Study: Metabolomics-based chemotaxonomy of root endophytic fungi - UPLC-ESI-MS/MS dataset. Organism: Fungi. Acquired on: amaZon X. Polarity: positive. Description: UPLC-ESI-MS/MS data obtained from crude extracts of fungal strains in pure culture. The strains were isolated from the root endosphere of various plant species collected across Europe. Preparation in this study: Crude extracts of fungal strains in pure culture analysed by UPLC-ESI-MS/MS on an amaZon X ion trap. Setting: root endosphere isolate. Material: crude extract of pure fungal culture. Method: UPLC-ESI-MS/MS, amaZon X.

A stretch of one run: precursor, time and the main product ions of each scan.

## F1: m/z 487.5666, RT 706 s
469.297	100
470.281	87
468.316	82
305.137	68
471.247	52
441.193	33
409.312	27
452.119	22
315.207	18
443.113	18
332.022	18
468.530	17
407.399	16
466.721	16
391.182	15
383.295	15
461.358	15
401.178	15
443.354	15
304.837	15
453.333	14
428.126	14
445.148	14
313.178	14
397.397	13
291.022	13
484.678	13
374.022	13

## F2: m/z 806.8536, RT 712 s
645.219	100
384.152	95
545.215	40
646.228	34
385.138	24
266.061	11
546.230	10
647.183	7
284.124	6
402.055	4
386.080	3
403.142	3

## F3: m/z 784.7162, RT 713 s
262.120	100
244.108	53
523.174	26
541.146	10
540.833	8
245.103	7
234.129	6
766.433	6
495.115	6
263.104	6
362.127	5
363.141	5
756.305	5
505.278	5
624.313	4
623.260	4
441.144	4
664.647	3
656.287	3
279.970	3
724.525	3
756.435	3
524.204	3
675.491	3
621.094	3
694.304	3
229.115	2
494.573	2

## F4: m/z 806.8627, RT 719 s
645.283	100
384.159	96
646.237	38
545.203	34
385.174	23
546.203	15
266.091	13
647.257	7
402.178	5
284.031	5
386.112	3
267.104	3
403.093	2

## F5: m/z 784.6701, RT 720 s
262.090	100
766.384	57
244.091	55
767.581	51
765.234	37
623.237	29
523.168	26
263.032	23
473.233	22
741.438	21
344.108	19
748.417	19
696.334	18
715.376	17
764.333	17
745.579	17
511.264	17
592.303	16
765.872	16
729.743	16
753.344	15
554.924	15
714.993	14
721.512	14
726.899	14
553.086	13
775.462	13
746.341	13

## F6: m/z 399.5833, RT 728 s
381.296	100
380.180	56
311.315	46
339.174	24
145.046	24
299.239	20
350.289	19
241.053	19
378.101	15
351.331	14
353.297	13
228.075	10
382.093	10
335.052	10
253.086	10
242.241	9
390.835	9
352.038	9
358.098	9
355.309	8
283.088	8
274.096	8
282.124	8
327.202	8
291.147	8
272.188	7
346.179	7
211.068	7

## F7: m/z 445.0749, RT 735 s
427.296	100
409.302	23
425.312	23
428.303	20
186.192	16
317.167	15
383.246	14
303.156	13
257.261	9
187.165	9
285.171	8
410.382	8
381.356	7
426.323	7
385.258	7
391.249	6
311.140	6
319.164	6
357.268	5
193.150	5
365.188	5
399.144	5
300.261	5
247.045	5
239.161	5
301.122	4
236.116	4
283.118	4

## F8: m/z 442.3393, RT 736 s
186.167	100
300.210	28
425.295	27
310.137	20
424.332	18
282.263	17
423.216	16
422.326	15
188.085	12
413.461	11
423.398	10
137.147	9
187.184	8
269.145	7
315.188	7
219.175	7
407.298	7
189.043	6
297.116	6
335.175	6
172.178	6
379.297	5
319.130	5
213.081	5
257.116	5
264.208	5
156.109	5
394.218	5

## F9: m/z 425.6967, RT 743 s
407.260	100
408.334	34
391.229	25
381.282	20
301.138	19
409.245	16
243.069	12
389.183	9
285.152	8
295.128	8
281.193	8
379.266	8
401.941	7
340.264	7
271.243	7
282.986	6
189.034	6
383.301	6
406.033	6
255.144	6
171.109	6
394.261	5
327.263	5
284.326	5
309.202	5
323.171	5
347.230	4
362.241	4

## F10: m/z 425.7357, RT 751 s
407.275	100
408.300	44
406.275	34
315.034	30
142.933	24
379.206	23
313.332	23
310.066	21
402.209	20
311.138	18
347.222	18
395.186	16
409.287	16
389.196	16
403.892	15
301.079	14
380.307	14
282.195	14
291.145	13
403.089	10
339.071	10
408.975	9
231.163	9
391.317	9
407.918	9
394.274	9
338.177	8
167.021	8

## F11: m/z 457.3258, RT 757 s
200.178	100
393.325	50
440.250	38
421.272	37
439.278	36
376.199	30
438.393	29
282.193	25
297.070	25
375.226	24
394.236	19
300.342	19
311.201	16
269.179	16
315.181	15
279.137	14
422.214	13
285.209	13
437.283	13
411.300	13
366.382	11
283.201	11
187.201	10
410.167	10
419.175	10
213.080	9
241.128	8
163.107	8

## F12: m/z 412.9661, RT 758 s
393.276	100
394.285	53
269.176	27
395.300	27
375.262	20
251.180	16
299.171	15
273.009	15
383.251	12
313.234	11
271.158	10
287.093	10
255.141	9
259.100	9
267.165	8
337.163	8
339.253	8
213.070	8
281.991	8
311.134	8
233.041	7
380.283	7
395.444	7
147.038	6
231.144	6
239.055	6
183.157	6
217.100	6

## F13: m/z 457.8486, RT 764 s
366.436	100
367.395	21
212.243	18
438.263	3
213.265	2

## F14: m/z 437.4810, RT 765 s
419.262	100
381.260	83
313.173	63
299.099	54
401.262	53
395.221	44
293.232	43
309.247	42
339.161	42
321.253	33
367.202	30
307.229	30
267.181	27
353.155	27
311.135	27
420.459	27
375.259	25
402.271	24
223.087	24
241.160	23
382.176	22
263.113	21
265.108	21
363.231	20
171.051	18
185.142	18
334.135	18
211.087	18

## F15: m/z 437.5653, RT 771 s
298.303	100
381.224	52
419.309	44
299.142	38
401.265	33
418.307	32
391.255	23
281.193	22
211.111	21
313.199	21
420.357	20
275.153	18
367.220	16
267.161	16
253.190	16
317.139	14
169.146	14
394.330	12
307.315	12
340.141	12
421.194	12
307.086	12
296.345	11
277.219	11
409.259	11
377.316	11
418.916	11
311.271	11

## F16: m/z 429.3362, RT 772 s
427.306	100
409.247	81
410.293	55
309.196	22
391.168	21
381.253	18
286.152	15
285.137	13
267.178	12
339.256	11
411.295	11
249.029	10
325.135	9
302.183	8
399.324	7
368.264	7
261.116	7
367.254	7
299.241	7
223.125	7
149.182	7
311.180	7
373.244	7
392.360	6
272.141	6
412.265	6
283.301	6
323.208	5

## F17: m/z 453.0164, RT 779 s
312.361	100
411.166	27
313.365	23
309.132	19
413.251	16
325.120	16
310.384	10
295.150	10
432.072	8
432.745	7
433.900	6
172.170	6
184.170	6
436.412	4
449.425	4
451.209	4
410.242	3
433.219	3
431.310	3
450.653	3
450.084	3
435.307	3
437.172	2
279.159	2
431.082	2
311.123	2
297.082	2

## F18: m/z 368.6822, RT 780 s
351.229	100
269.038	89
176.936	57
258.085	51
323.365	44
228.961	44
325.178	41
143.022	40
324.293	40
157.018	35
331.241	34
254.215	32
326.093	32
227.116	28
267.221	24

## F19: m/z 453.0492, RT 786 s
312.342	100
411.170	38
309.150	33
313.351	24
413.203	22
325.168	20
310.340	14
295.156	13
431.971	12
435.309	9
434.264	9
311.250	9
436.275	8
451.325	7
430.789	6
433.713	6
433.473	5
184.082	5
434.031	5
410.204	5
323.227	4
434.855	4
433.175	4
391.286	4
297.121	4
412.239	4
449.673	3
353.115	3

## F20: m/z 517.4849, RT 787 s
437.289	100
461.178	41
419.295	39
379.135	35
401.223	30
438.281	30
396.296	22
339.086	17
393.106	17
395.295	16
309.221	13
295.180	11
402.357	10
381.214	10
267.186	9
375.374	9
515.354	9
263.164	9
293.179	8
363.248	8
367.190	8
391.188	8
299.177	7
275.146	7
475.158	7
462.174	7
447.079	7
320.311	7

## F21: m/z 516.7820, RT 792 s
395.320	100
437.268	31
435.280	26
419.302	23
396.237	15
379.096	14
461.190	11
438.284	9
401.270	8
436.363	7
420.311	7
393.025	6
307.156	6
438.469	6
181.057	6
421.189	5
402.331	5
366.890	5
397.248	5
339.023	5
387.147	4
448.178	4
386.366	4
379.984	4
482.959	4
299.242	4
455.273	4
309.329	4

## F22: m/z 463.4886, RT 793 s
355.217	100
446.333	37
445.243	26
444.273	17
419.296	14
356.176	13
403.343	13
447.341	11
335.162	10
427.251	10
337.146	9
383.179	9
417.234	8
420.333	7
257.024	7
353.224	6
405.260	6
356.400	6
416.122	6
461.507	6
296.876	6
404.362	5
249.028	5
422.173	5
411.270	5
393.167	5
224.978	5
457.940	5

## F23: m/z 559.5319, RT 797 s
439.331	100
479.310	25
440.303	24
480.263	6
455.326	5
391.254	4
441.365	3
551.273	3
239.083	3
471.202	3
395.249	2
254.117	2

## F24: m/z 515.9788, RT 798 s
395.288	100
437.276	73
435.331	72
497.313	32
455.343	25
419.269	25
401.329	24
461.232	23
309.198	19
436.311	19
319.281	15
393.058	14
496.381	14
479.291	13
367.188	13
275.053	12
335.200	12
381.146	12
475.263	11
197.114	11
433.015	11
498.346	11
471.229	11
281.221	11
345.286	9
499.328	9
470.387	9
379.097	9

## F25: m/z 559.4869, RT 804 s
439.345	100
440.381	29
479.358	25
540.275	11
441.318	9
541.344	8
542.221	8
498.432	8
391.288	7
480.202	6
445.186	5
523.266	5
264.917	5
425.193	5
283.163	5
517.056	4
433.710	4
528.289	4
314.002	4
525.231	4
347.241	4
519.178	4
405.047	4
499.280	3
403.293	3
501.231	3
542.431	3
495.162	3

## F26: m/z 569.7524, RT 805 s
551.303	100
287.075	96
552.454	68
550.539	63
388.736	62
491.269	59
553.418	57
388.212	56
389.231	51
525.248	47
371.157	41
387.744	35
486.147	29
533.240	27
481.350	26
313.213	26
189.153	25
423.236	24
511.226	23
535.475	23
467.297	23
268.198	22
325.314	22
367.205	22
327.133	22
561.307	20
278.304	19
538.396	19

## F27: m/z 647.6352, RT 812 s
527.362	100
528.332	25
441.236	15
529.359	7
385.173	7
629.226	6
567.311	6
591.332	5
628.389	5
630.325	5
442.289	4
483.363	3
347.186	2
629.430	2
543.419	2
568.340	2

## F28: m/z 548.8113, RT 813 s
533.246	100
292.229	85
529.305	51
294.242	36
393.063	35
530.480	33
282.252	26
489.328	25
505.191	25
343.183	24
531.106	22
539.865	20
465.319	20
487.368	20
419.198	18
514.352	18
300.198	18
490.347	18
309.308	17
356.260	16
513.346	15
515.222	14
475.354	14
502.285	14
517.249	14
532.493	13
531.400	13
500.991	13

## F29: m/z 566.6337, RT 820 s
387.236	100
341.277	77
387.715	53
388.221	47
388.713	23
551.283	15
507.225	14
389.279	7
415.087	6
434.303	5
310.960	5
549.538	5
487.272	4
359.146	4
254.124	4
520.618	4
481.179	4
550.393	4
471.022	4
256.022	4
255.059	4
239.058	4
447.350	4
343.303	4
502.335	4
433.269	3
220.882	3
453.243	3

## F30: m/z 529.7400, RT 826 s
389.212	100
486.053	95
486.371	92
485.219	88
242.022	84
484.431	82
518.461	82
510.930	74
273.023	73
520.209	72
425.178	71
512.588	67
270.959	67
321.022	58
483.296	54
355.366	54
349.116	53
437.522	52
477.274	48
459.242	47
337.378	47
436.334	44
454.334	39
204.959	35
433.178	30
510.553	29
313.147	24
485.506	24

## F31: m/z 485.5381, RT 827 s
255.113	100
465.333	87
466.369	75
464.357	52
481.245	42
463.412	41
481.443	37
467.305	27
468.353	24
440.296	23
251.041	19
483.288	18
482.423	17
466.105	17
244.123	16
226.147	16
256.110	15
439.293	14
480.511	14
339.334	13
441.305	12
447.317	12
322.959	12
382.459	11
315.135	11
437.167	11
261.028	10
311.262	9

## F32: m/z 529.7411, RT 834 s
483.267	100
360.315	82
510.285	72
484.369	60
271.268	52
486.354	42
511.435	31
512.302	30
485.232	27
411.308	27
401.228	26
349.154	26
467.436	25
417.309	25
492.546	22
493.196	21
507.011	20
474.165	19
313.009	19
465.325	19
471.228	19
430.494	18
292.141	18
382.368	17
375.142	17
305.276	17
513.218	17
518.709	16

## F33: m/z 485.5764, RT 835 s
466.296	100
467.319	46
468.406	35
255.053	22
483.443	18
330.119	18
441.234	17
260.262	16
425.263	14
329.069	13
443.212	12
421.213	12
423.256	12
466.708	11
341.247	10
440.344	10
469.349	10
455.281	9
458.278	9
482.662	8
227.112	8
180.959	8
256.044	7
426.147	7
271.196	7
450.349	7
219.056	7
381.127	7

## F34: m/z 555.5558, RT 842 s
537.208	100
511.202	94
311.295	92
270.203	91
283.284	90
538.317	75
427.390	67
498.421	66
300.110	62
274.948	62
494.301	60
282.140	59
521.348	54
283.052	54
304.367	53
286.991	52
493.399	51
520.708	49
483.498	49
536.868	48
553.593	47
359.147	47
536.407	45
277.178	44
508.332	41
405.398	41
411.085	38
426.834	38

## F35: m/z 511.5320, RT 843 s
255.087	100
256.253	58
491.461	48
492.356	43
461.210	41
327.171	40
475.383	28
466.349	27
494.349	26
464.342	26
477.371	26
465.445	25
283.099	23
507.271	21
509.358	21
463.316	21
468.315	19
462.126	18
463.141	18
508.463	18
459.267	17
441.397	17
405.326	16
346.328	16
493.205	16
406.327	16
286.290	15
319.135	15

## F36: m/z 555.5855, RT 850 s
520.646	100
536.366	85
538.566	81
537.428	69
270.202	66
283.303	62
327.125	57
553.477	51
539.076	46
517.295	45
521.363	38
536.096	37
511.329	35
382.202	35
525.052	34
298.302	33
478.325	33
499.442	33
371.240	30
526.099	29
199.035	28
425.290	27
539.337	27
493.207	27
385.214	25
312.324	24
279.095	24
535.154	23

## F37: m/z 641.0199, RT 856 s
283.274	100
637.504	37
631.299	37
621.343	28
622.465	27
622.685	27
635.421	22
623.312	17
636.495	17
631.866	16
284.270	15
309.323	14
623.596	12
604.364	10
569.289	10
639.409	10
605.268	9
553.315	9
599.282	9
620.255	8
341.330	8
593.456	8
565.282	7
232.062	7
385.233	7
619.404	7
331.157	7
636.209	6

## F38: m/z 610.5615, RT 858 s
355.021	100
535.383	53
536.386	45
283.253	42
356.042	23
605.324	20
311.346	17
573.327	17
268.925	16
571.315	14
604.884	14
572.310	13
313.329	12
604.389	9
593.415	9
537.405	8
606.511	8
284.275	8
591.329	8
565.368	8
310.275	6
592.352	6
314.202	6
285.003	6
590.508	6
607.445	6
357.004	5
549.416	5

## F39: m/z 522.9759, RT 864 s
298.315	100
270.286	60
299.287	8
255.194	4
268.214	4
272.272	3
300.323	3
308.057	3
477.241	2
503.522	2

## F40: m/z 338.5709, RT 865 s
303.268	100
321.260	99
304.279	31
322.273	22
149.145	14
163.205	14
170.117	13
111.100	10
268.262	9
135.098	9
240.196	9
123.090	8
121.133	8
282.229	6
198.167	6
177.154	6
109.117	6
197.226	5
193.146	5
219.232	5
247.206	4
212.202	4
233.087	4
125.030	4
114.142	3
269.147	3
195.234	3
137.111	3

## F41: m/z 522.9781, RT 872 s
298.295	100
270.306	82
299.316	28
465.311	27
271.338	25
419.226	15
255.122	15
297.232	13
477.367	10
488.263	9
504.236	9
467.171	8
505.307	8
479.221	7
409.355	6
423.210	6
374.151	6
461.478	6
506.203	6
417.281	5
296.296	5
512.428	5
506.446	5
503.429	5
283.130	5
463.330	5
197.029	5
373.273	5

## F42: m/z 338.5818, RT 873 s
321.313	100
303.311	80
149.104	13
304.349	12
322.261	11
135.095	11
163.099	9
268.172	8
191.089	8
282.220	7
177.171	7
137.172	7
156.153	6
205.192	6
111.121	5
170.151	5
233.191	5
121.083	5
123.123	4
240.178	4
142.160	4
254.217	4
279.154	3
226.215	3
151.151	3
107.023	3
247.177	3
251.177	3

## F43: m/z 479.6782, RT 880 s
197.089	100
198.095	16
462.329	12
420.357	9
461.316	8
378.241	6
215.897	5
460.279	5
199.022	5
419.178	5
349.054	4
265.055	4
247.084	4
433.334	4
461.135	4
445.394	4
416.209	4
339.187	3
310.366	3
435.334	3
321.190	3
287.022	3
280.022	3
463.509	3
213.178	3
242.178	3
256.959	3
434.394	3

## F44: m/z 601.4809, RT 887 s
601.482	100
544.450	40
577.272	37
475.216	37
509.115	34
562.303	30
381.178	27
364.272	26
418.384	26
296.272	25
417.397	25
429.210	25
286.209	24
419.395	24
313.053	24
582.334	24
516.272	23
421.678	23
488.116	23
372.209	22
365.365	20
371.121	19
584.241	18
301.335	18
300.304	15
538.209	15
555.240	14
446.334	13

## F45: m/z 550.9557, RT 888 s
535.359	100
298.308	37
283.097	11
299.299	10
377.273	8
533.292	5
177.029	5
341.150	5
505.307	5
532.409	3
491.148	3
461.369	3
491.335	3
489.411	2
341.401	2
340.677	2
534.468	2
343.094	2
296.280	2
492.337	2
378.365	2

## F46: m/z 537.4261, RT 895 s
255.121	100
197.101	17
256.083	12
253.122	6
213.121	6
491.295	4
214.132	4
433.278	3
492.353	2
479.296	2

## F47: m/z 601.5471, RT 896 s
418.449	100
583.340	38
565.342	36
582.289	35
599.231	32
584.490	31
557.287	29
564.549	26
533.401	24
556.055	22
362.232	22
545.515	21
516.333	21
585.365	20
469.386	19
348.341	19
364.249	18
581.022	18
411.224	18
568.458	17
415.182	17
583.055	16
443.349	16
345.135	16
513.439	16
540.460	15
431.147	15
558.320	15

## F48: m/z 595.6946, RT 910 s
313.153	100
255.132	30
271.109	27
314.148	17
213.060	6
315.230	4
256.152	3

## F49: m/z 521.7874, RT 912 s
461.351	100
239.064	55
462.397	21
240.021	8
295.149	8
463.363	6
241.083	5
403.398	4
503.217	4
481.267	4
404.286	3
482.397	3
298.166	3
481.474	3
448.366	3
237.264	3
421.116	2
385.237	2

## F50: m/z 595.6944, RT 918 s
313.149	100
255.126	34
271.130	22
314.136	16
256.129	4
272.072	3
213.111	3

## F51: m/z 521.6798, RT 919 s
461.344	100
239.071	55
462.374	29
419.365	11
463.365	10
409.399	8
504.413	7
294.258	7
477.125	7
299.204	6
390.147	6
505.468	6
422.352	6
240.053	6
363.147	5
481.196	5
511.407	5
219.116	5
266.194	5
405.247	4
215.084	4
285.230	4
490.237	4
386.150	4
381.178	4
449.171	4
447.366	4
498.918	4
